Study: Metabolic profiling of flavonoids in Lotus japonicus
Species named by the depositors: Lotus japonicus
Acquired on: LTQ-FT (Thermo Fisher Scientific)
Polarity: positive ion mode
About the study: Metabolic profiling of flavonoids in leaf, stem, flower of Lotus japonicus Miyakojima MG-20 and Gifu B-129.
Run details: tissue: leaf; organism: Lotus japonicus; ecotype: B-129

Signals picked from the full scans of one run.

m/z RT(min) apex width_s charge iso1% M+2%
264.1440 27.98 1.1e4 12 - - -
304.6420 27.98 8.3e3 28 - - -
405.2077 28.00 7.9e3 71 2 32 -
551.3512 28.14 8.8e3 54 - - -
561.8310 28.14 8.0e3 263 - - -
913.2599 28.15 1.8e4 8 1 44 15
411.1988 28.15 1.1e4 10 1 23 -
249.2058 28.19 1.7e4 28 - - -
271.1878 28.21 2.0e4 20 1 15 -
308.0004 28.21 1.8e4 14 1 14 98
1126.6855 28.21 1.5e4 263 - - -
561.8391 28.23 1.9e4 283 2 66 -
842.2706 28.27 1.3e4 11 1 37 -
347.5305 28.27 9.0e3 7 3 71 -
520.7921 28.29 1.1e4 8 2 64 -
786.3318 28.31 2.2e4 9 1 37 10
605.0189 28.31 1.4e4 10 - - -
308.0004 28.33 1.9e4 11 1 11 81
806.0214 28.33 1.1e4 9 3 118 -
604.7681 28.34 9.5e3 9 2 108 -
1008.8287 28.38 1.9e4 7 - - -
1296.4922 28.38 1.2e4 19 - - -
411.1988 28.42 1.3e4 9 1 23 -
1296.7777 28.42 1.0e4 13 - - -
1008.2719 28.43 8.3e3 11 - - -
406.2435 28.43 8.3e3 10 - - -
1134.5557 28.45 2.6e4 15 - - -
271.1878 28.47 2.3e4 13 - - -
1134.4299 28.47 2.2e4 20 2 76 -
1135.0553 28.49 1.1e4 19 - - -
1296.0612 28.49 7.9e3 11 1 86 -
940.3066 28.49 7.7e3 7 1 39 -
235.1802 28.50 2.0e4 7 1 16 -
309.9975 28.50 1.7e4 14 1 17 -
1296.6339 28.50 1.3e4 24 - - -
1008.9402 28.50 1.1e4 22 - - -
1296.2054 28.50 8.6e3 11 - - -
1008.6061 28.52 1.8e4 25 - - -
1134.1798 28.52 1.1e4 19 1 97 -
1139.6492 28.52 8.7e3 33 - - -
1008.7172 28.54 1.8e4 25 - - -
484.9447 28.54 9.1e3 5 3 65 -
1134.3050 28.55 1.9e4 23 1 23 -
582.2753 28.55 9.8e3 10 - - -
786.3319 28.57 2.8e4 9 1 38 -
1296.3481 28.57 1.7e4 10 1 15 -
249.2058 28.57 1.6e4 8 - - -
471.6357 28.57 9.8e3 7 2 44 -
573.2288 28.59 2.8e4 11 1 25 -
471.6417 28.59 2.2e4 8 2 40 -
578.1841 28.59 1.6e4 10 1 23 -
1008.4950 28.59 1.6e4 15 - - -
422.1893 28.59 1.5e4 8 1 19 31
965.2631 28.59 1.5e4 8 1 54 -
837.2991 28.59 1.3e4 8 1 36 -
635.2543 28.59 8.3e3 7 - - -
832.3439 28.60 2.2e4 8 1 42 -
900.2760 28.62 2.1e4 8 1 43 -
1134.6811 28.62 2.1e4 23 - - -
633.1423 28.62 1.9e4 7 1 27 -
1134.8063 28.62 1.8e4 26 - - -
1008.3829 28.62 1.1e4 11 - - -
999.1215 28.62 8.3e3 5 - - -
922.2580 28.64 2.0e4 8 1 50 12
308.0005 28.64 1.7e4 10 - - -
249.2058 28.65 1.8e4 5 - - -
506.1867 28.65 1.6e4 8 - - -
433.6087 28.67 1.2e4 7 2 32 -
511.1418 28.67 9.7e3 7 - - -
1123.2435 28.67 8.3e3 6 1 49 -
845.2088 28.69 2.7e4 8 - - -
422.6176 28.69 1.9e4 8 - - -
562.1257 28.69 1.3e4 6 2 57 -
1009.0517 28.69 1.0e4 8 - - -
422.6129 28.69 8.3e3 9 2 34 -
534.0453 28.70 1.9e4 13 1 32 -
812.9901 28.70 1.4e4 18 1 42 -
411.1988 28.72 1.2e4 9 - - -
519.0808 28.72 1.1e4 15 - - -
422.6202 28.72 9.6e3 10 - - -
309.9974 28.74 2.3e4 7 - - -
249.2057 28.74 1.4e4 6 - - -
525.0981 28.75 9.2e3 12 - - -
515.1308 28.75 8.1e3 9 2 49 -
804.2911 28.75 7.7e3 9 - - -
263.0524 28.77 2.5e4 10 - - -
241.0704 28.77 2.2e4 7 1 14 -
304.6404 28.77 1.3e4 17 2 34 -
280.0814 28.77 1.2e4 10 - - -
481.1337 28.77 9.1e3 11 - - -
620.1387 28.77 8.9e3 10 - - -
711.2130 28.77 7.9e3 8 - - -
540.6120 28.79 1.6e4 10 3 83 -
428.1388 28.79 1.3e4 7 2 46 -
878.2678 28.79 1.2e4 7 1 46 -
547.0431 28.79 8.6e3 13 - - -
543.0472 28.80 2.2e4 13 1 27 59
258.0970 28.80 9.4e3 8 - - -
743.1661 28.80 7.9e3 9 - - -
928.3074 28.80 7.7e3 9 - - -
